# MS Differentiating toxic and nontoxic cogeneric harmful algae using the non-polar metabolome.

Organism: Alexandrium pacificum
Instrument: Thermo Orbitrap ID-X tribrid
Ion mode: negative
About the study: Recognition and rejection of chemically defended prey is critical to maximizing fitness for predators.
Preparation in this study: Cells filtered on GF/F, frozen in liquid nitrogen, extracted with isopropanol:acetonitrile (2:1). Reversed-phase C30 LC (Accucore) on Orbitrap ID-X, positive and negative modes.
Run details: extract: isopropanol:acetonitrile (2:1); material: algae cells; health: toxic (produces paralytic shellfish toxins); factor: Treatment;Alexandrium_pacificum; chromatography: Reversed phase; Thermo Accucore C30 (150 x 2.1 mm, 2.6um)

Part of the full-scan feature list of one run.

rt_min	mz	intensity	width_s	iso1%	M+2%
3.99	967.508	2.7e5	6	71	-
3.99	1239.972	2.3e5	3	95	-
3.99	735.651	2.0e5	7	-	-
3.99	751.646	2.0e5	11	-	-
3.99	1107.318	1.8e5	4	49	-
3.99	786.529	1.5e5	3	66	-
3.99	736.618	1.4e5	12	-	-
4.00	583.414	7.6e5	4	27	-
4.00	825.540	2.4e5	4	63	31
4.00	535.511	2.0e5	11	51	-
4.00	864.545	2.0e5	4	64	-
4.00	883.848	1.7e5	3	76	-
4.00	750.552	1.7e5	5	-	-
4.00	807.792	1.5e5	3	-	-
4.00	631.567	1.5e5	8	55	-
4.00	537.426	1.4e5	3	-	-
4.00	700.492	1.4e5	4	-	-
4.01	717.495	9.6e5	4	47	-
4.01	459.409	8.6e5	4	26	35
4.01	909.580	7.4e5	4	55	20
4.01	841.547	6.6e5	4	62	20
4.01	725.481	6.6e5	4	49	14
4.01	1054.917	6.4e5	4	72	-
4.01	501.396	4.2e5	4	39	-
4.01	1173.714	4.1e5	4	83	27
4.01	790.561	3.5e5	3	57	-
4.01	383.353	3.0e5	5	-	-
4.01	712.492	3.0e5	4	40	-
4.01	1105.914	2.2e5	4	63	-
4.01	486.428	2.2e5	2	-	-
4.01	803.545	1.9e5	4	-	-
4.01	815.641	1.7e5	6	-	-
4.02	699.465	5.3e5	4	25	-
4.02	679.526	3.3e5	9	55	-
4.02	715.500	3.1e5	5	51	-
4.02	912.582	2.9e5	3	-	-
4.02	735.615	2.6e5	11	-	-
4.02	681.473	2.2e5	4	50	-
4.02	889.871	1.4e5	6	59	-
4.03	655.515	8.9e5	4	42	-
4.03	648.453	5.1e5	4	-	-
4.03	1079.955	2.6e5	4	50	-
4.03	553.483	2.0e5	12	48	-
4.03	722.639	2.0e5	6	-	-
4.03	647.562	1.4e5	17	-	-
4.04	637.577	8.6e5	5	45	11
4.04	816.576	5.8e5	4	55	15
4.04	1025.254	4.2e5	3	70	64
4.04	551.542	3.6e5	12	-	-
4.04	547.511	2.8e5	4	-	-
4.04	724.483	1.8e5	5	-	-
4.04	466.435	1.7e5	4	-	-
4.04	655.458	1.5e5	3	-	-
4.04	723.615	1.4e5	8	-	-
4.04	705.542	5.8e5	4	33	-
4.04	681.604	2.2e5	6	-	-
4.04	793.657	1.7e5	27	-	-
4.04	859.667	1.6e5	12	-	-
4.05	1451.017	3.5e5	3	75	35
4.05	1616.111	1.5e5	2	-	-
4.07	1593.111	4.4e5	6	109	71
4.07	1610.018	2.2e5	3	78	43
4.07	1684.113	1.6e5	3	124	-
4.07	893.440	1.4e5	5	-	-
4.08	797.516	5.3e5	5	14	-
4.08	862.505	5.1e5	7	-	-
4.09	521.459	6.3e5	7	-	-
4.09	651.593	5.0e5	22	-	-
4.09	1155.930	2.3e5	3	-	-
4.09	734.503	1.6e5	3	-	-
4.10	197.808	9.4e5	2	-	-
4.10	195.811	6.6e5	2	-	-
4.10	955.508	6.3e5	4	78	23
4.10	675.484	5.5e5	10	47	-
4.10	199.805	4.8e5	2	-	-
4.10	465.432	4.0e5	11	-	-
4.10	841.512	2.8e5	2	-	-
4.10	173.436	2.3e5	12	-	-
4.10	798.573	1.9e5	4	-	-
4.11	861.502	9.1e5	7	-	-
4.11	1531.086	2.9e5	4	111	58
4.11	863.508	1.5e5	6	-	-
4.12	714.532	9.4e5	4	57	11
4.12	663.593	6.4e5	33	-	-
4.12	873.537	6.1e5	4	43	14
4.12	495.454	5.7e5	4	30	-
4.12	721.461	3.4e5	6	53	-
4.12	551.469	3.2e5	4	-	-
4.12	653.500	3.0e5	6	-	-
4.12	745.526	3.0e5	7	47	23
4.12	760.522	3.0e5	7	-	-
4.12	661.468	2.3e5	3	42	-
4.12	522.462	2.2e5	7	-	-
4.12	595.530	2.2e5	6	39	-
4.12	553.428	2.0e5	5	-	-
4.12	971.503	1.6e5	3	76	-
4.12	925.621	1.5e5	5	-	-
4.12	487.020	1.4e5	28	-	-
4.12	650.500	1.4e5	3	-	-
4.13	586.483	6.0e5	2	54	-
4.13	827.547	2.8e5	4	69	-
4.13	740.547	1.4e5	3	-	-
4.14	516.428	2.5e5	4	35	-
4.14	703.624	2.2e5	21	58	-
4.14	661.578	2.2e5	17	-	-
4.14	637.541	2.0e5	14	46	-
4.14	1213.903	1.7e5	3	75	-
4.14	723.662	1.7e5	6	52	-
4.14	841.657	1.6e5	6	-	-
4.14	619.530	1.6e5	27	-	-
4.14	707.489	1.5e5	4	-	-
4.15	721.635	3.2e5	15	-	-
4.15	664.596	2.6e5	17	-	-
4.15	817.657	2.3e5	5	75	-
4.15	763.646	2.0e5	17	-	-
4.15	700.516	1.4e5	3	-	-
4.16	1571.055	3.2e5	3	84	46
4.16	702.531	2.9e5	4	56	-
4.16	623.598	2.2e5	7	-	-
4.16	675.593	2.2e5	5	-	-
4.16	797.558	1.8e5	6	-	-
4.16	170.833	1.5e5	4	-	-
4.16	890.525	4.2e5	4	69	-
4.16	825.546	3.9e5	4	-	-
4.16	812.509	2.6e5	4	63	25
4.16	887.518	2.6e5	4	58	-
4.16	622.460	2.4e5	3	-	-
4.16	776.532	2.4e5	4	-	-
4.16	1597.070	2.3e5	4	89	69
4.16	999.534	1.8e5	7	82	-
4.16	762.508	1.8e5	4	-	-
4.16	793.693	1.5e5	25	-	-
4.17	858.610	5.1e5	5	67	23
4.17	345.104	1.8e5	17	-	-
4.17	845.467	1.7e5	7	55	-
4.17	778.665	1.4e5	7	-	-
4.17	599.433	1.4e5	4	-	-
4.18	788.524	3.0e5	5	52	-
4.18	936.515	1.6e5	3	59	-
4.20	662.476	1.9e5	4	-	-
4.21	932.647	8.6e5	4	59	15
4.21	870.593	3.3e5	4	47	-
4.21	838.569	3.3e5	4	55	-
4.21	699.464	2.0e5	4	-	-
4.22	574.483	8.3e5	2	-	-
4.22	847.558	3.6e5	6	55	18
4.22	849.585	2.3e5	4	44	-
4.22	673.449	2.2e5	4	-	-
4.22	758.519	2.1e5	4	-	-
4.22	804.509	1.5e5	2	-	-
4.23	701.480	9.9e5	4	41	9
4.23	610.460	6.1e5	4	38	36
4.23	734.467	4.4e5	4	50	-
4.23	816.576	3.8e5	5	-	-
4.23	700.484	2.8e5	3	-	-
4.23	637.479	2.1e5	4	-	-
4.23	705.640	2.0e5	4	-	-
4.23	724.573	1.7e5	3	-	-
4.23	601.468	1.5e5	3	-	-
4.24	727.516	9.0e5	4	47	13
4.24	779.604	5.2e5	4	45	-
4.24	702.503	3.4e5	10	-	-
4.24	771.518	3.3e5	4	44	-
4.24	743.532	2.4e5	4	60	-
4.24	649.468	1.8e5	4	-	-
4.24	667.527	1.6e5	4	-	-
4.24	805.656	1.6e5	15	-	-
4.24	853.563	1.5e5	4	-	-
4.24	878.561	1.4e5	5	-	-
4.25	158.975	8.1e5	9	-	-
4.25	621.582	7.1e5	13	44	10
4.25	495.443	5.8e5	14	37	-
4.25	945.577	5.2e5	5	65	19
4.25	465.432	4.1e5	5	37	-
4.25	495.454	2.8e5	5	37	-
4.25	593.515	2.7e5	11	51	-
4.25	815.641	2.0e5	6	68	-
4.25	657.473	1.9e5	4	-	-
4.25	425.400	1.7e5	6	-	-
4.25	1099.664	1.4e5	3	-	-
4.26	623.536	6.2e5	4	50	-
4.26	760.513	5.5e5	6	56	-
4.26	767.532	3.8e5	4	47	-
4.26	821.467	3.6e5	5	46	-
4.26	631.458	2.3e5	4	-	-
4.26	758.579	2.2e5	8	42	-
4.26	969.524	1.8e5	4	83	-
4.26	917.544	1.5e5	4	81	-
4.27	1369.981	9.2e5	4	100	50
4.27	697.460	4.7e5	4	56	-
4.27	787.514	4.4e5	3	-	-
4.27	661.460	1.9e5	4	44	-
4.27	911.520	1.8e5	3	63	-
4.27	1397.974	1.5e5	6	-	-
4.27	828.621	1.4e5	5	-	-
4.27	633.582	4.4e5	9	44	-
4.27	1287.733	2.1e5	4	62	-
4.28	565.556	5.2e5	6	45	-
4.28	674.468	4.2e5	6	-	-
4.28	760.522	2.6e5	5	-	-
4.28	627.484	2.1e5	5	-	-
4.28	383.353	1.9e5	9	-	-
4.28	949.620	1.9e5	10	-	-
4.29	1121.334	3.0e5	5	60	-
4.29	777.589	2.5e5	7	-	-
4.29	1065.635	1.4e5	5	68	-
4.30	529.427	9.8e5	7	-	-
4.30	1333.001	4.2e5	3	97	50
4.30	693.542	2.7e5	5	55	-
4.30	677.499	1.6e5	6	-	-
4.30	754.506	1.4e5	4	-	-
4.31	1423.054	3.5e5	4	88	41
4.31	1623.159	1.5e5	3	107	73
4.32	1272.017	2.8e5	3	66	28
4.32	770.434	2.6e5	4	48	-
4.32	830.592	2.5e5	5	49	-
4.32	1261.020	1.8e5	4	-	-
4.32	927.636	1.6e5	4	63	-
4.32	875.529	1.4e5	7	-	-
4.33	467.448	4.5e5	12	45	-
4.33	197.808	2.8e5	4	-	-
4.33	714.508	2.5e5	6	43	-
4.33	195.811	2.3e5	4	-	-
4.33	1364.007	1.8e5	3	87	-
4.33	199.805	1.6e5	3	-	-
4.34	299.099	4.1e5	17	-	-
4.34	951.636	1.6e5	4	52	-
4.34	1265.982	1.4e5	8	-	-
4.35	739.500	4.2e5	6	23	-
4.35	702.531	3.2e5	4	58	-
4.35	823.558	2.9e5	4	48	-
4.35	853.563	2.4e5	4	-	-
4.35	691.661	1.9e5	14	-	-
4.35	689.645	1.9e5	9	-	-
4.35	1419.997	1.8e5	4	98	-
4.35	806.484	1.6e5	5	-	-
4.35	714.531	1.4e5	6	-	-
4.35	778.592	1.4e5	6	-	-
4.36	481.463	5.5e5	6	33	-
4.36	530.431	3.9e5	7	-	-
4.36	713.492	3.9e5	8	53	33
4.36	1241.933	3.8e5	3	60	38
4.36	600.499	2.4e5	6	49	-
4.36	521.470	2.1e5	4	38	-
4.36	483.454	1.9e5	4	-	-
4.36	703.515	1.9e5	6	44	-
4.36	510.462	1.9e5	7	-	-
4.36	273.187	1.6e5	7	-	-
4.36	717.640	1.4e5	22	-	-
4.36	761.594	1.4e5	9	-	-
4.37	747.476	9.6e5	4	-	-
4.37	675.568	6.5e5	4	37	-
4.37	170.833	5.4e5	3	-	-
4.37	549.490	5.2e5	10	-	-
4.37	589.498	4.1e5	7	-	-
4.37	749.473	3.6e5	4	44	-
4.37	172.830	3.2e5	3	-	-
4.37	168.836	3.0e5	4	-	-
4.37	705.531	2.9e5	5	-	-
4.37	255.233	2.5e5	6	-	-
4.37	1498.007	1.9e5	4	100	63
4.38	871.483	8.0e5	4	71	24
4.38	651.532	2.9e5	4	51	21
4.39	158.975	7.9e5	8	-	-
4.39	614.499	2.2e5	3	31	-
4.39	774.495	2.2e5	4	51	-
4.39	1409.032	1.4e5	4	83	-
4.39	611.453	6.0e5	6	36	-
4.39	1260.017	2.5e5	8	-	-
4.40	553.494	9.1e5	4	34	-
4.40	658.472	8.8e5	5	-	-
4.40	721.503	5.4e5	5	46	-
4.40	662.499	1.4e5	7	-	-
4.41	728.547	2.4e5	4	58	-
4.42	1355.000	2.2e5	4	91	42
4.42	664.516	1.8e5	10	-	-
4.42	1074.871	1.7e5	3	-	-
4.42	1347.959	1.5e5	3	98	-
4.42	1348.017	1.4e5	3	-	-
4.43	650.468	7.5e5	4	19	-
4.43	660.501	7.0e5	5	41	-
4.43	479.448	5.2e5	7	32	-
4.43	659.475	4.9e5	4	22	-
4.43	772.522	3.5e5	4	-	-
4.43	1099.664	3.5e5	4	66	-
4.43	173.435	3.1e5	3	-	-
4.43	659.505	2.6e5	3	-	-
4.43	367.264	2.3e5	2	-	-
4.43	950.623	1.7e5	2	-	-
4.43	639.078	1.6e5	3	-	-
4.43	1184.997	1.5e5	4	-	-
4.43	679.553	1.5e5	12	-	-
4.43	1069.958	1.4e5	4	-	-
4.44	1118.934	4.5e5	6	87	-
4.44	1185.994	4.5e5	3	93	33
4.44	1286.032	3.1e5	6	78	41
4.44	552.465	2.6e5	3	-	-
4.44	537.490	2.6e5	10	-	-
4.44	997.519	2.3e5	6	79	-
4.44	769.547	2.0e5	8	-	-
4.44	1139.033	1.6e5	6	110	-
4.44	791.641	1.4e5	3	-	-
4.45	636.277	2.3e5	4	-	-
4.45	777.661	2.2e5	11	-	-
4.45	689.511	2.1e5	7	68	-
4.45	915.546	2.0e5	6	66	-
4.45	755.532	1.9e5	3	-	-
4.45	734.639	1.6e5	10	-	-
4.45	625.469	1.5e5	3	-	-
4.45	1437.066	1.4e5	2	115	-
4.46	746.488	4.0e5	6	39	-
4.46	1267.056	3.5e5	4	67	35
4.46	642.490	2.0e5	7	-	-
4.47	677.547	9.3e5	8	53	-
4.47	689.547	3.2e5	5	45	-
4.47	688.425	2.6e5	3	-	-
4.47	731.522	1.5e5	7	-	-
4.48	1213.985	4.2e5	3	66	-
4.48	873.460	2.8e5	2	-	-
4.48	630.487	2.1e5	3	-	-
4.48	837.529	2.1e5	3	51	-
4.48	815.510	1.8e5	9	51	-
4.48	821.688	1.7e5	7	-	-
4.48	830.592	1.6e5	2	-	-
4.48	159.975	1.6e5	12	-	-
4.48	1216.985	1.5e5	3	-	-
4.48	819.672	1.4e5	20	71	-
4.48	170.833	1.4e5	2	-	-
4.49	798.537	8.9e5	4	43	14
4.49	439.252	8.0e5	3	34	-
4.49	1337.026	7.9e5	3	71	33
4.49	841.522	4.6e5	3	46	-
4.49	1294.075	2.8e5	3	-	-
4.49	485.274	2.3e5	3	-	-
4.49	650.617	2.0e5	6	-	-
4.49	1103.729	1.9e5	2	-	-
4.49	1120.941	1.7e5	6	-	-
4.49	1372.032	1.6e5	3	-	-
4.49	1201.745	1.5e5	2	76	-
4.49	850.567	1.4e5	6	-	-
4.50	928.835	3.6e5	3	52	-
4.50	749.666	2.9e5	11	-	-
4.50	1125.680	2.8e5	4	44	-
4.50	744.519	2.2e5	4	-	-
4.50	761.667	2.0e5	29	-	-
4.50	1293.071	2.0e5	5	-	-
4.50	779.535	2.0e5	2	-	-
4.50	721.671	1.9e5	9	-	-
4.50	835.703	1.8e5	13	-	-
4.50	849.719	1.7e5	6	-	-
4.50	523.359	1.5e5	3	-	-
4.50	847.704	1.4e5	13	65	-
4.51	505.352	3.2e5	3	-	-
4.51	173.436	2.5e5	6	-	-
4.51	751.646	2.0e5	7	51	-
4.51	805.693	1.5e5	9	72	-
4.51	586.505	9.5e5	4	44	-
4.51	691.563	7.2e5	4	37	16
4.51	735.651	4.7e5	13	49	15
4.51	705.531	3.0e5	6	39	-
4.51	705.549	2.9e5	2	35	-
4.51	791.677	2.2e5	14	56	-
4.51	679.615	1.9e5	6	-	-
4.51	725.557	1.8e5	3	-	-
4.51	771.451	1.8e5	6	-	-
4.51	807.672	1.7e5	12	-	-
4.51	737.630	1.5e5	12	-	-
4.51	524.478	1.5e5	10	-	-
4.51	719.558	1.4e5	7	-	-
4.52	647.444	9.4e5	4	41	31
4.52	631.458	6.4e5	4	43	-
4.52	793.514	4.8e5	3	-	-
4.52	509.459	3.8e5	28	-	-
4.52	739.516	3.4e5	3	35	-
4.52	593.515	3.2e5	5	-	-
4.52	1243.934	2.9e5	4	71	-
4.52	453.395	2.4e5	3	-	-
4.52	652.596	2.2e5	9	-	-
4.52	632.490	2.0e5	4	-	-
4.52	777.697	1.9e5	8	-	-
4.52	739.563	1.9e5	3	-	-
4.52	481.427	1.7e5	9	-	-
4.52	933.539	1.5e5	3	-	-
4.53	704.547	9.9e5	4	42	10
4.53	1269.950	7.0e5	4	90	39
4.53	481.463	5.7e5	8	-	-
4.53	293.176	4.2e5	7	17	-
4.53	829.562	3.4e5	4	43	-
4.53	733.635	3.3e5	9	-	-
4.53	763.682	3.0e5	9	51	-
4.53	635.561	2.3e5	10	47	-
4.53	775.682	1.9e5	10	-	-
4.53	581.515	1.7e5	8	-	-
4.53	761.594	1.6e5	11	-	-
4.53	598.505	1.5e5	3	-	-
4.53	779.677	1.5e5	9	-	-
4.53	998.522	1.5e5	6	-	-
4.53	833.688	1.4e5	8	-	-
4.54	1385.070	4.5e5	4	82	48
4.54	639.484	3.5e5	4	44	-
